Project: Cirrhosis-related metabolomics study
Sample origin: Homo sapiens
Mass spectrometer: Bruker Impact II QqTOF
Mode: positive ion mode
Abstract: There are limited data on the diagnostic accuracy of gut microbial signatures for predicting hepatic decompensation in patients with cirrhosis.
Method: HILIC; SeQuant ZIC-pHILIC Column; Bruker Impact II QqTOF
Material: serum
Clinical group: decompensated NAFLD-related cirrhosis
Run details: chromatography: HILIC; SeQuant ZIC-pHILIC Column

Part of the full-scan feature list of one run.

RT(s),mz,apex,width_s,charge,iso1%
590,126.1027,2.2e3,27,-,-
590,109.0286,2.1e3,36,-,-
590,187.0966,1.9e3,12,-,-
590,69.0336,1.4e3,33,-,-
590,91.0393,1.1e3,27,-,-
590,115.0393,1.0e3,33,-,-
590,81.0333,9.7e2,33,-,-
590,71.0492,6.5e2,21,-,-
593,103.0391,1.6e3,21,-,-
596,117.0548,2.1e3,24,-,-
596,138.0755,9.1e2,18,-,-
599,184.0460,8.8e2,12,-,-
599,141.0401,7.2e2,35,-,-
602,113.1075,2.1e3,17,-,-
602,131.1181,1.9e3,11,-,-
602,259.0932,1.2e3,15,-,-
602,213.1131,8.9e2,36,-,-
602,157.1697,8.6e2,45,-,-
602,123.0551,6.1e2,12,-,-
605,332.1401,5.3e2,35,-,-
610,814.3567,1.9e3,21,2,71
610,159.0496,7.1e2,21,-,-
610,164.1275,6.5e2,9,-,-
611,205.1288,2.4e3,15,-,-
613,161.0919,3.7e2,15,-,-
617,611.0557,1.9e3,18,-,-
617,767.0685,1.4e3,18,-,-
617,181.0372,1.1e3,21,-,-
617,556.0544,9.8e2,18,-,-
617,181.0707,8.9e2,27,-,-
617,336.0553,7.1e2,15,-,-
620,497.0608,2.4e3,21,-,-
620,738.5674,2.4e3,18,-,-
620,739.5674,2.3e3,18,-,-
620,554.0574,2.1e3,18,-,-
620,821.0691,2.1e3,18,1,54
620,707.0720,2.1e3,18,-,-
620,740.5658,2.1e3,18,-,-
620,820.0708,2.0e3,18,-,-
620,282.1190,1.9e3,21,-,-
